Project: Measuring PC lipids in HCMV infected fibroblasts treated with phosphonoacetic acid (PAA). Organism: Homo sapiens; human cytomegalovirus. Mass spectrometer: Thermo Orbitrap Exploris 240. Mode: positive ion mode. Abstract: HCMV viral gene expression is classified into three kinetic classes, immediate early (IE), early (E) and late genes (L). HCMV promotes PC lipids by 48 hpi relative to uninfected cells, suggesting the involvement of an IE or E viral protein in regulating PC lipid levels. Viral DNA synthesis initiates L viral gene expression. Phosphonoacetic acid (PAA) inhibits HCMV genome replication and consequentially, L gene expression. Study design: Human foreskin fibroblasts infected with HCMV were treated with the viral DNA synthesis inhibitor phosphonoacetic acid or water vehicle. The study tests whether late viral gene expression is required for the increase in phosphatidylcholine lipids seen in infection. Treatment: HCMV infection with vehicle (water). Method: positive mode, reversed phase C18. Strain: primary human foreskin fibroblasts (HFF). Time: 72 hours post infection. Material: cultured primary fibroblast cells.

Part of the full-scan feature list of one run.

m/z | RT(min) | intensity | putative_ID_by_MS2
932.8637 | 12.29 | 2.9e6 |
480.3955 | 12.29 | 1.6e6 |
900.8011 | 12.29 | 1.4e6 |
897.7305 | 12.29 | 9.7e5 |
369.3515 | 12.31 | 1.1e8 | C27H45+
668.6338 | 12.31 | 5.1e7 |
1319.2342 | 12.31 | 3.1e7 |
673.5892 | 12.31 | 1.1e7 |
710.6808 | 12.31 | 1.0e7 |
1324.1897 | 12.31 | 1.0e7 |
752.7277 | 12.31 | 6.4e6 |
724.6965 | 12.31 | 5.3e6 |
1019.9515 | 12.31 | 3.9e6 |
738.7122 | 12.31 | 3.9e6 |
689.5632 | 12.31 | 2.8e6 |
1974.7863 | 12.31 | 1.9e6 |
1063.8666 | 12.31 | 1.0e6 |
386.3783 | 12.31 | 9.1e5 | C27H48N+
1302.2070 | 12.32 | 2.0e6 |
1340.1641 | 12.32 | 9.1e5 |
478.3889 | 12.34 | 2.8e7 | C29H52NO4+
493.4080 | 12.34 | 9.0e6 |
986.9106 | 12.36 | 2.9e6 |
972.8949 | 12.36 | 1.8e6 |
907.7718 | 12.36 | 1.0e6 | C57H104NaO6+
902.8168 | 12.37 | 6.8e6 | TG 54:3, C57H104O6 [M+NH4]+
944.8637 | 12.39 | 1.9e6 |
926.8165 | 12.39 | 1.4e6 | TG 56:5, C59H104O6 [M+NH4]+
958.8791 | 12.39 | 1.2e6 |
744.6653 | 12.40 | 1.0e6 | CE 24:5, C51H82O2 [M+NH4]+
864.8014 | 12.42 | 1.0e6 | TG 51:1, C54H102O6 [M+NH4]+
694.6496 | 12.44 | 5.0e6 | C47H84NO2+
736.6965 | 12.44 | 2.1e6 |
778.7435 | 12.44 | 1.5e6 |
699.6050 | 12.44 | 1.4e6 | C47H80O2 [M+Na]+
750.7121 | 12.44 | 1.0e6 |
764.7280 | 12.44 | 9.4e5 |
890.8170 | 12.48 | 9.0e5 | TG 53:2, C56H104O6 [M+NH4]+
852.8014 | 12.55 | 3.4e6 |
936.8945 | 12.55 | 2.0e6 |
894.8483 | 12.55 | 1.6e6 |
922.8757 | 12.55 | 1.1e6 |
908.8634 | 12.55 | 9.5e5 |
928.8323 | 12.55 | 8.5e5 | TG 56:4, C59H106O6 [M+NH4]+
720.6652 | 12.60 | 1.7e6 | CE 22:3, C49H82O2 [M+NH4]+
878.8169 | 12.63 | 8.4e6 | TG 52:1, C55H104O6 [M+NH4]+
962.9105 | 12.63 | 3.8e6 |
920.8639 | 12.63 | 3.3e6 |
948.8943 | 12.63 | 2.5e6 |
934.8793 | 12.63 | 2.3e6 |
883.7722 | 12.63 | 1.0e6 | C55H104O6 [M+Na]+
904.8325 | 12.71 | 8.0e6 | TG 54:2, C57H106O6 [M+NH4]+
988.9261 | 12.71 | 3.1e6 |
946.8795 | 12.71 | 2.4e6 |
974.9105 | 12.71 | 2.1e6 |
960.8949 | 12.71 | 1.5e6 |
746.6810 | 12.71 | 1.3e6 | CE 24:4, C51H84O2 [M+NH4]+
909.7878 | 12.71 | 1.1e6 | C57H106NaO6+
369.3516 | 12.72 | 1.1e7 | C27H45+
675.6049 | 12.72 | 1.6e6 |
1323.2653 | 12.72 | 1.6e6 |
712.6966 | 12.72 | 1.5e6 |
754.7427 | 12.72 | 9.2e5 |
1328.2212 | 12.72 | 8.9e5 |
696.6653 | 12.77 | 5.3e6 |
738.7122 | 12.77 | 2.9e6 |
701.6205 | 12.77 | 2.4e6 |
930.8479 | 12.77 | 1.5e6 |
766.7436 | 12.77 | 1.3e6 |
780.7591 | 12.79 | 2.1e6 |
752.7279 | 12.79 | 1.5e6 |
772.6966 | 12.84 | 1.2e6 |
803.5431 | 12.88 | 1.0e6 |
722.6809 | 12.90 | 1.3e6 | CE 22:2, C49H84O2 [M+NH4]+
880.8326 | 12.97 | 1.7e6 | TG 52:0, C55H106O6 [M+NH4]+
964.9255 | 12.97 | 8.4e5 |
906.8482 | 13.03 | 2.8e6 | TG 54:1, C57H108O6 [M+NH4]+
948.8949 | 13.03 | 1.1e6 |
748.6966 | 13.05 | 1.9e6 | CE 24:3, C51H86O2 [M+NH4]+
990.9419 | 13.05 | 1.1e6 |
932.8637 | 13.09 | 1.7e6 | TG 56:2, C59H110O6 [M+NH4]+
774.7122 | 13.16 | 1.1e6 |
369.3516 | 13.24 | 2.7e6 | C27H45+
724.6965 | 13.24 | 1.9e6 | CE 22:1, C49H86O2 [M+NH4]+
766.7437 | 13.24 | 1.0e6 |
750.7122 | 13.35 | 1.4e6 |
908.8641 | 13.37 | 1.3e6 | TG 54:0, C57H110O6 [M+NH4]+
934.8795 | 13.41 | 9.3e5 |
776.7279 | 13.46 | 2.4e6 |
960.8950 | 13.46 | 1.1e6 | TG 58:2, C61H114O6 [M+NH4]+
818.7748 | 13.46 | 9.7e5 |
369.3516 | 13.67 | 6.0e6 | C27H45+
752.7278 | 13.67 | 5.7e6 | C51H94NO2+
794.7747 | 13.67 | 3.0e6 |
836.8217 | 13.67 | 2.4e6 |
757.6832 | 13.67 | 1.8e6 |
822.8059 | 13.67 | 1.3e6 |
808.7902 | 13.69 | 1.4e6 |
778.7435 | 13.75 | 2.0e6 |
820.7904 | 13.75 | 8.5e5 |
